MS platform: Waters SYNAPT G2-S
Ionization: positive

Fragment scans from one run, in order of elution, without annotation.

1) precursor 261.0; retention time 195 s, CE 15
81.0,251
81.1,249
103.0,173
104.9,393
122.9,176
122.9,193
134.9,236
138.9,705
138.9,999
141.0,369
146.9,400
163.0,330
165.0,165
177.0,236
183.8,275
191.0,377
200.0,196
204.0,361

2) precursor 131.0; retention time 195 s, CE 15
57.7,721
60.8,621
64.0,500
65.8,566
67.7,999
69.1,533
72.7,477
73.8,488
74.2,744
76.2,755
78.6,799
86.8,510
86.9,521
114.2,799
116.6,955
122.0,521
126.4,899
127.8,599

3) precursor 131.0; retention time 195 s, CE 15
79.0,407
103.0,537
105.0,870
107.2,462
113.0,426
118.2,296
123.2,647
126.0,999

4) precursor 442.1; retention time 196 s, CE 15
53.8,355
63.8,382
82.2,366
93.3,344
97.0,475
98.4,333
98.9,508
122.2,388
136.3,453
143.3,475
150.2,355
159.0,999
166.1,442
190.4,442
232.6,415
309.7,371
334.0,377
370.5,568

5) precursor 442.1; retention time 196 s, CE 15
67.4,169
71.0,120
97.5,121
105.6,152
117.0,117
135.0,261
159.0,999
160.0,109
160.0,112
172.3,273
243.1,117
291.8,157
331.8,121
370.5,213
392.8,125
402.3,129
412.7,173
425.1,137

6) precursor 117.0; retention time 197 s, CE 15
54.6,542
57.5,701
70.6,372
73.8,457
73.8,553
76.3,468
79.5,404
79.7,404
83.9,414
91.2,383
91.9,510
93.0,999
94.2,446
97.0,584
98.4,435
103.3,436
108.7,372
109.8,372

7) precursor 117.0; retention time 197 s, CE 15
51.2,843
52.3,437
54.5,531
71.5,937
80.1,999
109.2,468

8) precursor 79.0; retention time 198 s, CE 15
54.4,593
56.6,867
57.3,395
58.3,549
59.5,209
59.9,220
62.3,273
63.9,999
65.4,230
66.7,417
70.3,472
71.1,362
71.3,615
71.4,417
73.7,900
73.7,746
73.9,251
76.3,252

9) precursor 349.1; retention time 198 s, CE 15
81.1,364
84.7,157
122.9,675
138.9,999
156.9,151
161.0,237
163.0,239
164.0,139
165.0,470
189.0,189
209.0,127
219.0,482
220.0,138
238.1,169
261.0,472
261.0,303
262.0,263
263.0,372

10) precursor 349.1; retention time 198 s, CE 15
79.0,232
79.0,386
81.1,244
122.9,579
122.9,187
138.9,505
141.0,252
141.2,171
163.0,564
165.0,359
179.0,237
182.3,223
191.0,456
201.0,204
219.0,898
220.0,285
261.0,999
263.0,282

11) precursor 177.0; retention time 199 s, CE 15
54.5,331
57.9,461
63.0,513
69.2,297
79.0,256
86.6,239
104.5,381
112.7,277
117.0,377
132.2,298
139.0,256
142.6,243
144.5,298
158.8,319
159.0,999
160.0,281
169.7,411
176.9,243

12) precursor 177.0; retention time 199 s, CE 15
53.4,264
59.0,163
63.0,208
79.0,999
87.0,225
97.0,168
104.0,191
113.0,533
115.0,337
117.0,379
118.0,185
118.8,174
131.0,174
134.0,253
135.0,528
136.1,174
137.1,180
159.0,651

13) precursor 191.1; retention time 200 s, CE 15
54.3,440
78.9,491
88.6,449
92.5,669
96.7,643
99.4,610
102.0,999
109.1,457
109.3,466
113.6,500
117.0,711
130.6,762
133.7,728
154.1,898
154.6,991
160.1,525
165.4,474
170.2,525

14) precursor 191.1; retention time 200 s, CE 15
58.6,455
59.4,999
64.9,536
79.0,430
95.0,749
99.3,555
105.0,291
106.4,208
109.2,402
113.9,486
117.0,389
119.0,347
130.0,389
133.0,819
133.1,402
155.1,333
185.7,430
191.1,222

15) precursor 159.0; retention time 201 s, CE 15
58.5,442
59.3,576
60.1,451
61.9,519
69.7,451
70.6,999
80.6,730
95.3,547
115.0,480
123.1,643
125.0,432
131.0,699
132.0,538
136.1,470
137.8,442
145.7,557
157.2,538
159.0,663

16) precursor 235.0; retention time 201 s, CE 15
67.8,163
79.0,222
88.2,138
112.0,151
114.3,295
127.1,245
138.9,999
139.6,283
146.9,181
158.3,145
159.0,214
162.5,220
177.6,119
185.4,232
219.0,176
222.6,145
223.9,125
235.0,554

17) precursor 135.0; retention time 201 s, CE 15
53.1,76
59.3,999
59.6,56
62.2,65
63.0,96
107.0,47
120.0,53
135.0,121

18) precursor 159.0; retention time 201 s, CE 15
63.0,291
79.0,331
85.0,522
89.0,229
97.0,127
101.0,125
101.9,191
103.0,325
111.0,273
113.0,407
114.0,134
117.0,999
118.0,146
118.2,134
131.0,134
131.4,185
141.0,165
159.0,261

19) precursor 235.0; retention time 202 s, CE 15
98.1,138
100.1,103
104.9,191
107.1,101
113.0,154
122.9,164
138.9,999
139.0,111
139.3,101
139.9,270
147.9,85
148.1,122
156.9,714
166.9,132
175.0,89
222.4,95
235.0,281
235.4,143

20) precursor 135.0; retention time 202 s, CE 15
95.8,654
104.6,871
110.8,999

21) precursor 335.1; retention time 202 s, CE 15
79.0,110
81.1,85
113.0,116
122.9,144
122.9,116
138.9,999
139.9,129
146.9,98
147.0,91
156.9,170
159.0,132
163.0,192
165.0,84
191.0,97
201.0,85
201.0,169
219.0,438
261.0,718

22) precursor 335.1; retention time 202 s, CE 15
79.0,70
122.9,424
138.9,999
140.9,67
141.0,89
156.9,183
159.0,185
163.0,283
165.0,160
166.0,63
173.0,73
177.0,110
191.0,118
201.0,193
219.0,561
220.0,126
261.0,257
262.0,71

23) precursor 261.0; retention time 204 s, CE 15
50.4,662
56.4,662
58.5,568
76.0,599
83.6,620
84.2,610
87.3,662
89.4,641
105.3,610
109.5,736
110.5,631
116.1,599
122.9,747
137.0,936
143.9,999
201.7,862
230.8,904
255.0,589

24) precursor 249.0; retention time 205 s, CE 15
65.0,264
65.3,347
76.6,236
102.6,236
115.1,291
123.3,278
138.9,626
138.9,491
141.1,389
162.0,250
168.1,999
176.1,444
206.1,389
211.4,680
215.0,278
222.1,361
223.2,347
239.0,472

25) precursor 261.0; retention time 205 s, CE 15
51.7,999
69.0,166
78.9,226
81.1,113
106.5,152
107.0,123
108.0,127
111.0,499
119.8,213
122.9,207
128.0,133
138.9,939
143.1,113
144.7,113
156.9,233
167.0,120
201.0,147
219.0,140

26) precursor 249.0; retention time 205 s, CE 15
81.2,283
106.1,580
114.4,268
118.1,223
119.0,253
138.9,247
139.1,491
172.2,223
175.4,327
193.0,610
195.9,461
199.0,223
249.0,999

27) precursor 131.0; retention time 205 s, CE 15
52.2,768
53.8,707
55.8,876
57.1,738
71.2,814
71.9,845
80.4,738
84.6,768
84.9,676
87.5,814
90.3,753
104.3,676
104.9,676
109.8,999
116.8,953
125.1,876
125.7,968
126.3,845

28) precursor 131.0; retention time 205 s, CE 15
50.0,95
55.8,70
60.8,999
105.9,183
121.3,95

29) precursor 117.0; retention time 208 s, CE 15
51.9,615
52.1,500
56.3,602
57.8,563
62.6,551
66.5,512
67.1,500
79.8,679
82.0,474
88.1,666
97.4,448
97.4,448
97.9,500
99.3,999
101.0,551
105.6,563
111.5,563
114.4,461

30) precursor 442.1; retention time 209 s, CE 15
117.0,123
118.0,242
135.0,149
135.0,119
159.0,999
160.0,157
184.2,204
239.3,162
252.9,128
274.1,132
287.3,136
318.2,208
374.4,225
382.1,136
387.4,128
391.6,170
404.5,153
413.7,140

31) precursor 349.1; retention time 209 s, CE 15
89.7,147
122.9,536
128.1,163
138.9,999
140.9,228
146.9,157
156.9,193
163.0,565
165.0,187
171.0,168
181.0,149
191.0,174
193.0,147
201.0,263
219.0,509
241.6,138
261.0,616
336.2,136

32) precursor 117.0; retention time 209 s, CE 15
92.2,999

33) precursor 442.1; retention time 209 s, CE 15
51.3,167
69.4,78
115.0,106
117.0,112
127.0,123
135.0,402
159.0,999
198.9,117
271.6,156
275.9,95
325.2,78
404.1,112
422.5,89

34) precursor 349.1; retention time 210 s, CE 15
79.0,285
81.1,326
122.9,999
138.9,679
146.9,178
161.0,186
163.0,557
165.0,630
179.0,178
189.0,245
201.0,478
201.0,261
209.0,277
217.0,194
219.0,979
261.0,793
262.0,429
292.1,190

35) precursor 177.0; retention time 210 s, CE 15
56.0,625
60.1,392
60.7,417
63.0,369
73.6,329
75.1,423
79.0,999
85.0,449
89.5,379
97.0,543
103.0,411
108.2,398
117.0,354
121.6,303
135.0,587
159.0,474
159.5,524
160.0,360

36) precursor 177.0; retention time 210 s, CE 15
63.0,999
79.0,440
80.0,201
81.1,209
87.6,239
103.0,882
113.0,325
115.0,279
119.0,194
123.0,186
127.0,216
129.0,480
129.3,201
135.0,403
156.1,225
159.0,520
160.0,170
161.0,364

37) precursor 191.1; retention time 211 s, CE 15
53.6,999
59.8,645
65.0,569
68.3,582
73.8,595
73.9,569
79.9,683
82.5,746
86.8,859
88.2,784
99.4,607
99.6,810
103.3,543
103.9,582
126.9,658
128.3,557
155.8,632
156.5,569

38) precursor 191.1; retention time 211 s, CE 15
52.4,497
73.0,279
79.0,279
93.0,999
103.0,705
107.1,338
113.0,323
117.0,881
117.0,426
117.0,411
122.9,333
131.0,529
133.0,260
133.0,279
135.9,294
145.0,424
169.6,543
191.4,264

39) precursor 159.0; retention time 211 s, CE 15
53.9,558
62.8,413
71.6,839
85.5,572
87.0,944
99.1,441
101.0,620
113.0,772
113.1,565
115.0,502
117.0,502
123.0,427
129.0,999
131.0,737
146.8,413
151.4,572
153.6,434
156.0,462

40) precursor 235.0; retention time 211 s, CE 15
74.0,431
76.2,366
79.0,391
82.1,210
87.3,350
101.0,513
138.9,999
138.9,783
139.9,252
143.3,350
165.0,226
175.0,269
189.0,318
202.0,228
217.0,423
217.1,318
230.1,342
235.0,952

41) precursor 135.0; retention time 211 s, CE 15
63.0,368
79.0,806
105.0,666
135.0,999

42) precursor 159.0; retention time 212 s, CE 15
79.0,612
79.3,226
85.0,370
87.0,242
87.0,242
101.0,298
103.0,999
105.0,314
105.1,475
109.9,290
113.0,572
117.0,516
127.0,910
129.0,596
135.0,274
141.5,370
159.0,596
159.0,830

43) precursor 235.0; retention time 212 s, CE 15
79.0,370
81.1,171
107.1,265
122.9,179
124.0,165
138.9,999
139.9,205
146.9,192
150.1,318
157.0,470
165.0,351
167.0,304
169.1,205
176.9,164
195.0,251
235.0,224
235.0,474
235.2,265

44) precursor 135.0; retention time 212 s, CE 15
109.1,999
120.0,940
122.1,881

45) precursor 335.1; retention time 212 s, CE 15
79.0,165
122.9,252
138.9,999
139.9,127
141.0,172
156.9,185
156.9,111
159.0,220
163.0,166
164.9,163
165.0,138
191.0,196
201.0,216
203.0,116
219.0,488
221.0,128
261.0,695
262.0,146

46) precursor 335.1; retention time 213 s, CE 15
79.0,160
102.1,97
122.9,349
131.0,202
138.9,999
139.9,119
141.0,95
156.9,215
159.0,203
163.0,309
165.0,298
181.0,141
191.0,245
195.0,142
201.0,201
203.0,104
219.0,445
261.0,770

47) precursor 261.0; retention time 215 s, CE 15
97.1,197
103.0,401
104.9,205
120.9,236
122.9,967
138.9,999
139.0,197
158.9,228
163.0,258
163.0,385
177.0,173
178.0,315
184.1,268
191.0,353
219.0,519
224.0,511
227.3,362
261.0,574

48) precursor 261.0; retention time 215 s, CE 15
81.1,201
105.5,142
119.0,148
122.9,119
124.9,99
129.0,127
138.9,415
138.9,126
140.9,102
147.0,115
156.9,112
162.0,106
163.0,241
173.0,112
179.0,103
179.0,256
197.0,356
212.5,999

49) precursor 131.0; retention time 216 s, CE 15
53.8,644
59.8,591
63.9,999
64.8,784
73.1,559
73.6,580
76.1,687
80.3,548
82.8,537
83.1,483
85.0,699
85.2,795
89.1,537
95.5,559
96.8,730
99.7,559
105.8,580
113.0,496

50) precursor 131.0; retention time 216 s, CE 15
52.6,999
52.6,38
53.5,49
79.4,22
100.5,49
105.0,22
113.0,20
117.1,34
122.4,53

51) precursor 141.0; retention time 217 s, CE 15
52.9,619
53.4,679
53.7,819
56.7,470
60.5,939
65.7,629
71.4,550
94.3,530
97.7,879
98.4,999
103.2,440
109.2,523
117.6,480
119.9,530
122.8,610
131.2,430
140.7,510
141.1,669

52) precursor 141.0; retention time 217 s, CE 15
62.3,408
62.6,673
65.8,406
79.0,652
111.9,999
113.8,510
141.1,387

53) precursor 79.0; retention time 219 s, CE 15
50.9,366
52.4,810
52.7,422
52.8,999
53.2,389
53.7,344
54.6,322
55.6,307
56.2,588
57.8,400
58.5,300
59.4,366
60.5,289
60.7,655
68.1,788
68.6,621
75.4,355
75.8,455

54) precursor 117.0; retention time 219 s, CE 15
54.8,513
57.4,930
58.0,999
105.2,241

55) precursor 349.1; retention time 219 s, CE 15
122.9,318
122.9,161
138.9,988
141.0,213
147.0,213
156.9,431
158.9,177
161.0,170
163.0,231
173.0,209
191.0,339
201.0,730
219.0,999
220.0,281
261.0,175
261.0,219
262.0,588
290.2,166

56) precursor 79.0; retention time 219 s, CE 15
52.9,666
57.6,958
71.2,999
76.3,624

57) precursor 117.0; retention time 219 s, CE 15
79.0,999

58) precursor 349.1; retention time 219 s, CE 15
58.0,924
79.0,187
122.9,739
138.9,592
139.1,183
139.9,199
141.0,492
156.9,318
163.0,564
166.9,361
175.0,242
191.0,429
201.0,206
202.0,218
211.6,202
219.0,865
261.0,999
289.2,246

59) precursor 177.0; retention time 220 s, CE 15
63.0,464
69.6,399
79.0,475
86.0,298
87.0,267
92.7,324
115.0,263
117.7,399
118.0,434
119.5,386
125.8,307
129.0,454
131.0,639
132.2,307
138.0,364
159.0,999
160.0,350
160.9,342

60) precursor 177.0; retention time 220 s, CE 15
54.6,314
62.1,232
63.0,319
65.8,255
77.0,253
79.0,784
79.0,241
84.1,314
86.0,248
103.0,999
105.0,226
117.0,475
123.1,539
127.1,438
129.0,722
135.0,241
141.0,408
159.0,401

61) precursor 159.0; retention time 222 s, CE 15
57.4,708
59.9,806
63.0,719
63.2,709
72.0,774
75.3,666
75.9,741
86.1,698
109.6,709
113.0,773
123.3,623
126.1,999
131.0,795
141.0,644
144.5,752
145.0,698
157.0,644
159.0,838

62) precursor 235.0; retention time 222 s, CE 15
105.9,263
110.6,250
122.9,288
138.9,284
138.9,999
139.9,300
140.9,263
155.0,249
163.1,400
164.9,238
167.3,250
193.7,275
195.0,600
202.0,325
215.0,400
227.3,413
235.0,292
235.0,517

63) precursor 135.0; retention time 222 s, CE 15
81.0,999
135.1,736

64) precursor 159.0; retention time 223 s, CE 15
63.0,165
77.0,199
87.0,312
89.0,876
89.0,147
100.0,269
103.0,668
109.3,165
111.0,728
116.7,208
117.0,649
118.0,182
129.0,399
131.0,999
133.1,261
138.9,520
142.0,217
159.0,789

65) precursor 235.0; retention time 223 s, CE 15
92.0,91
120.0,86
120.1,143
133.8,160
138.9,842
139.1,200
139.9,120
140.4,103
140.9,166
149.0,194
156.9,166
163.0,114
165.0,86
178.1,183
191.0,303
195.0,137
231.0,108
235.0,999

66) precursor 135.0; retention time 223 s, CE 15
51.4,357
79.0,690
80.0,404
89.0,928
93.0,642
105.0,476
135.0,999

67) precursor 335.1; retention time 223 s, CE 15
122.9,311
138.9,999
139.9,135
141.0,143
156.9,305
159.0,335
163.0,367
165.0,337
177.0,102
191.0,157
195.0,84
195.0,92
201.0,256
203.0,185
203.0,78
219.0,507
261.0,513
335.1,81

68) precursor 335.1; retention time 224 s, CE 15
79.0,198
122.9,408
138.9,999
139.9,144
140.9,142
141.0,123
155.2,199
156.9,444
159.0,125
163.0,244
165.0,292
191.0,394
201.0,193
219.0,278
219.0,293
220.0,174
221.0,108
261.0,375

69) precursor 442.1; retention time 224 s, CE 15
60.9,331
65.0,202
69.0,165
91.5,170
91.7,360
100.6,192
135.0,160
138.0,165
159.0,999
169.2,165
216.5,197
228.4,202
254.7,176
287.6,229
316.1,173
319.7,210
374.5,202
421.2,276

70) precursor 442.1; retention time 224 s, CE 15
86.4,152
87.0,102
89.0,190
105.9,140
110.6,184
156.9,88
159.0,999
159.8,99
177.0,137
195.6,158
258.6,132
267.8,102
304.2,143
306.1,96
307.1,96
413.8,105
415.9,108
416.4,94

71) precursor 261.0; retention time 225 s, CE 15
55.9,190
55.9,999
84.0,195
95.5,174
97.4,163
117.7,158
133.3,187
138.9,206
139.3,209
141.8,190
161.0,177
161.2,155
163.0,370
174.4,174
186.7,166
187.7,228
208.4,193
261.4,174

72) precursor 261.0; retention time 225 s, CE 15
79.0,350
104.9,179
105.0,205
122.9,999
137.0,192
138.9,384
143.1,160
146.8,179
148.3,165
163.0,365
164.9,186
179.0,160
183.0,199
191.0,298
219.0,397
219.1,211
220.0,205
225.5,179

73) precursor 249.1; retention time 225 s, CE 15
69.3,229
79.0,172
109.1,298
137.0,252
140.1,172
145.1,367
145.6,172
166.1,184
168.0,631
170.1,241
180.1,195
212.3,195
228.1,379
230.1,275
249.0,999
249.0,607
249.2,184

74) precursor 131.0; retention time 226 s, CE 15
53.7,403
53.8,356
70.5,321
72.7,438
74.2,327
75.6,304
80.0,315
89.5,333
98.1,561
100.2,456
101.9,333
104.8,999
113.5,619
114.9,362
119.4,269
126.1,339
129.2,280
131.0,269
